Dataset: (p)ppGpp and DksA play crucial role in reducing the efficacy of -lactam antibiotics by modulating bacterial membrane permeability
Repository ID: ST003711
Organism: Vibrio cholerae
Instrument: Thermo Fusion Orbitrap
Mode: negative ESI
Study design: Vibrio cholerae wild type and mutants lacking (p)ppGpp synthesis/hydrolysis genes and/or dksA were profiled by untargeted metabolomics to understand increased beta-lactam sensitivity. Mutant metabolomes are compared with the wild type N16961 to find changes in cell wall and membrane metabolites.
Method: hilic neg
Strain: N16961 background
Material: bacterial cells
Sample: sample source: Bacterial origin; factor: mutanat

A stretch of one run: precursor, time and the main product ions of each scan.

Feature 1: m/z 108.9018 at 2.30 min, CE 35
64.891 = 175
78.315 = 173
87.331 = 192
108.902 = 999

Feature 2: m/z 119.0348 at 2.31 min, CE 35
59.014 = 999

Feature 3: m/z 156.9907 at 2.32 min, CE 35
59.014 = 999

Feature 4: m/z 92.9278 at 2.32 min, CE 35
51.896 = 411
59.013 = 474
65.014 = 999

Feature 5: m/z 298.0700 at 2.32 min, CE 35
92.928 = 960
108.901 = 999
114.031 = 677
114.083 = 608
169.061 = 696
177.820 = 671
183.012 = 902
220.949 = 724
263.249 = 660
277.843 = 780
294.147 = 631

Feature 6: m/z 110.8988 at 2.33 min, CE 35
66.035 = 61
80.965 = 999
102.909 = 58
110.898 = 96

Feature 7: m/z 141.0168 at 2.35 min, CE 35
59.014 = 999

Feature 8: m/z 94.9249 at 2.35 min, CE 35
52.410 = 855
55.170 = 838
55.295 = 924
55.638 = 855
58.240 = 999
69.210 = 948
80.618 = 819
82.381 = 939

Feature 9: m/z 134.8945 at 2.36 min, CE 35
65.014 = 257
66.009 = 87
92.025 = 999
99.925 = 82
134.894 = 192

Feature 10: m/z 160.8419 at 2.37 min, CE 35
51.068 = 56
59.013 = 142
71.013 = 94
74.061 = 49
87.008 = 121
99.008 = 149
160.842 = 999

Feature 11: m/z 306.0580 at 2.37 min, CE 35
61.988 = 999
94.925 = 43

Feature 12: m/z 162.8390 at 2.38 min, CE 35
57.950 = 59
59.013 = 88
132.087 = 71
132.958 = 64
162.839 = 999

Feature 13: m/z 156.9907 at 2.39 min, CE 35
59.014 = 999

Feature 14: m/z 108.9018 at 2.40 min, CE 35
59.148 = 632
79.345 = 753
79.452 = 579
93.207 = 730
98.530 = 591
108.901 = 999

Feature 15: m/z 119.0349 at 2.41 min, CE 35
59.014 = 999

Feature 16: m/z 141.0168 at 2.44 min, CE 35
59.014 = 999

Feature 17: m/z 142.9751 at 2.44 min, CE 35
59.014 = 999

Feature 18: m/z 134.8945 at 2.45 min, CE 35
65.014 = 245
66.009 = 82
92.025 = 999
99.925 = 43
134.894 = 110

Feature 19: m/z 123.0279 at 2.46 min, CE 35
54.730 = 941
55.485 = 869
60.629 = 894
66.172 = 999
66.636 = 912
81.944 = 980

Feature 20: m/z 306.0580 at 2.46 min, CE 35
61.988 = 999

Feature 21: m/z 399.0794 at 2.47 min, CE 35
111.020 = 999
155.009 = 468

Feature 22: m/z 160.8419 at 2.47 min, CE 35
58.015 = 94
59.013 = 256
71.013 = 184
117.145 = 100
160.842 = 999

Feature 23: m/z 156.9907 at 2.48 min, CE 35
59.014 = 999

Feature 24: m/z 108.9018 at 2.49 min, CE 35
53.816 = 755
54.937 = 999
61.463 = 962
67.665 = 867
68.418 = 717
76.659 = 824
97.709 = 925
99.132 = 807

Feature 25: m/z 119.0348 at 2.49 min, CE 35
59.014 = 999

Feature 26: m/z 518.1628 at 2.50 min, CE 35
89.024 = 277
274.093 = 999

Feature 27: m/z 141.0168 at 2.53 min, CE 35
59.014 = 999

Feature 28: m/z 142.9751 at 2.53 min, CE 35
59.014 = 999

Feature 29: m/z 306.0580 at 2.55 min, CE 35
61.988 = 999

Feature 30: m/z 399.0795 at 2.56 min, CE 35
111.020 = 999
155.009 = 477
173.544 = 72

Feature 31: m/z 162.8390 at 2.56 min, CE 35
56.991 = 86
59.013 = 173
89.024 = 999
132.034 = 90
162.839 = 495

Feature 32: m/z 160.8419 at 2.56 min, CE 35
59.013 = 296
71.013 = 150
79.968 = 148
87.008 = 255
95.886 = 136
149.993 = 164
150.002 = 158
160.842 = 999

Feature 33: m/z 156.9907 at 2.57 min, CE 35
59.014 = 999

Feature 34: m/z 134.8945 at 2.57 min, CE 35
65.014 = 250
66.009 = 88
92.025 = 999
134.894 = 76

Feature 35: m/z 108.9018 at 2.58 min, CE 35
60.187 = 999
69.637 = 751
73.118 = 824
75.985 = 913
82.853 = 880
87.583 = 837
94.830 = 811
106.502 = 910

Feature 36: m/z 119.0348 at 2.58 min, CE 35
59.014 = 999

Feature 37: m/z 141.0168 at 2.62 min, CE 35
59.014 = 999

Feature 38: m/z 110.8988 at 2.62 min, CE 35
50.043 = 872
81.062 = 803
98.930 = 808
100.956 = 999

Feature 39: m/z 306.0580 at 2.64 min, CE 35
61.988 = 999

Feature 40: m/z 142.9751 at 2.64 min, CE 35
59.014 = 999

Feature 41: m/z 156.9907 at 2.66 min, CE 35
59.014 = 999

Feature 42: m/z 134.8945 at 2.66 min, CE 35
65.014 = 257
66.009 = 94
92.025 = 999
134.894 = 69

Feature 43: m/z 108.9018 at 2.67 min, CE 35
53.284 = 999
53.464 = 718
55.470 = 759
57.877 = 739
94.488 = 757
97.970 = 773
104.260 = 807

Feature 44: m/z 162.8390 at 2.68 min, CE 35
55.550 = 220
59.075 = 191
60.196 = 164
77.810 = 190
80.629 = 203
85.150 = 201
89.024 = 306
92.228 = 209
103.182 = 189
123.619 = 211
135.283 = 187
162.839 = 999

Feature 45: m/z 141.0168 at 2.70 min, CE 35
59.014 = 999

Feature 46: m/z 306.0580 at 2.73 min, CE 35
61.988 = 999

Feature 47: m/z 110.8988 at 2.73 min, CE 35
51.595 = 834
51.596 = 877
53.193 = 805
53.398 = 699
59.049 = 689
66.656 = 742
68.210 = 684
68.466 = 703
70.641 = 632
98.362 = 999

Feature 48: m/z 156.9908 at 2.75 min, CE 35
59.014 = 999

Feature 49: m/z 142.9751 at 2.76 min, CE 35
59.014 = 999

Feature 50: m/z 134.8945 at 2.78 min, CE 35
65.014 = 244
66.009 = 84
92.025 = 999
99.925 = 60
134.894 = 130

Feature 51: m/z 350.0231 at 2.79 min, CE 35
89.024 = 517
98.983 = 127
241.214 = 126
274.093 = 999
312.201 = 137

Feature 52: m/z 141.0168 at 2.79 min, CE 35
59.014 = 999

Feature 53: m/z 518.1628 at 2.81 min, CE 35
89.024 = 254
274.093 = 999
275.096 = 50

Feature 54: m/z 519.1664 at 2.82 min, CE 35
50.918 = 419
117.924 = 399
144.000 = 462
218.103 = 749
274.092 = 999
298.804 = 507
345.946 = 413

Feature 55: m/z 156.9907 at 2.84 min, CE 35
59.014 = 999

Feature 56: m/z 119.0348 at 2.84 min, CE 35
59.014 = 999

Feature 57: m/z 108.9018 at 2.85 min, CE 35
51.192 = 999
70.352 = 869
93.445 = 938

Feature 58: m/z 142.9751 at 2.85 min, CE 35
59.014 = 999

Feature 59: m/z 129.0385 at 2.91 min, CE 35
59.042 = 166
74.998 = 175
116.879 = 180
129.038 = 999

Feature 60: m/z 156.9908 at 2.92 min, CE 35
59.014 = 999

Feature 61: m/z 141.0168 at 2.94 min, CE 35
59.014 = 999

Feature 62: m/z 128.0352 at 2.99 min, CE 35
83.968 = 527
88.071 = 639
95.982 = 587
97.968 = 577
128.035 = 999

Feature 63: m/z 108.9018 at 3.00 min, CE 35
50.758 = 936
51.260 = 948
51.742 = 834
55.563 = 831
66.337 = 791
70.209 = 834
78.650 = 864
92.327 = 851
102.854 = 999
107.010 = 953

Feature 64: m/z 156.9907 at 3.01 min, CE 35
59.014 = 999

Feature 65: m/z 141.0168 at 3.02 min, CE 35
59.014 = 999

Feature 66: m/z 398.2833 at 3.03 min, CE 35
52.002 = 364
59.013 = 999
59.015 = 359
93.890 = 322
107.893 = 368
135.031 = 524
260.147 = 357
267.073 = 579
290.235 = 416
308.054 = 404

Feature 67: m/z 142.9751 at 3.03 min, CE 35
59.014 = 999

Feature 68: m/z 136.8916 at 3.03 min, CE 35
61.988 = 108
93.034 = 160
93.045 = 265
99.925 = 455
136.891 = 999

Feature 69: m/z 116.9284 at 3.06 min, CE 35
59.013 = 383
73.029 = 409
75.008 = 94
99.925 = 999
116.928 = 776

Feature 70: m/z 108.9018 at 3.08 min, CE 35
66.675 = 946
69.484 = 902
74.574 = 824
75.926 = 921
76.139 = 900
93.680 = 999

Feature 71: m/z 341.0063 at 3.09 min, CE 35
135.031 = 999
267.073 = 810

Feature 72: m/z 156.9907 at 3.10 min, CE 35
59.014 = 999

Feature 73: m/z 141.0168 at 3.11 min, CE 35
59.014 = 999

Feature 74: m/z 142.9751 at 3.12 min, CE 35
59.014 = 999

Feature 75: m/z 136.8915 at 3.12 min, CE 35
85.115 = 88
93.034 = 187
93.045 = 102
99.925 = 288
136.891 = 999

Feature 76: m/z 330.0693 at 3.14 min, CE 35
61.988 = 999

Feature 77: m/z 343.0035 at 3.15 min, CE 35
135.031 = 999
267.073 = 739
283.264 = 120

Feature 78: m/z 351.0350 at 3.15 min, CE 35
135.031 = 999
267.073 = 893

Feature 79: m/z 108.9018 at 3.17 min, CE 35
51.042 = 745
58.497 = 760
77.902 = 916
95.711 = 999

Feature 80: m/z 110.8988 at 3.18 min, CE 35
67.030 = 999
68.033 = 43

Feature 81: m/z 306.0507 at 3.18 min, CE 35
61.988 = 243
135.031 = 999
136.028 = 199
136.034 = 649
149.974 = 44
149.989 = 51
150.004 = 58
150.012 = 40
169.002 = 45
206.008 = 45
207.946 = 42
242.032 = 53
267.073 = 239
268.077 = 794

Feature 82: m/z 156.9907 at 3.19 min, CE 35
59.014 = 999

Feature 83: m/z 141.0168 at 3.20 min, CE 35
59.014 = 999

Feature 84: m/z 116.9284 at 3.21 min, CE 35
73.029 = 999
99.008 = 68

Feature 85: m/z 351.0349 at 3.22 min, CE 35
135.031 = 999
267.073 = 758

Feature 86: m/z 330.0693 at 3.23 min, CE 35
61.988 = 999

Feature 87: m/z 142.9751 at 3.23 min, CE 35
59.014 = 999

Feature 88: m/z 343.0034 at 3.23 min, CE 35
135.031 = 999
267.073 = 737
283.264 = 111

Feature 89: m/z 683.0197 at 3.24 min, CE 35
108.901 = 74
135.031 = 225
267.073 = 999
268.076 = 43
341.005 = 189
414.939 = 47
573.110 = 60

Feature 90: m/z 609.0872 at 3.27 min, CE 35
135.031 = 312
267.073 = 999
268.077 = 42
341.006 = 214

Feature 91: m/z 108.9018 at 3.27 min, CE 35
51.536 = 926
56.138 = 953
58.745 = 965
78.291 = 881
81.264 = 937
83.645 = 999
89.146 = 848
92.633 = 864
103.776 = 883
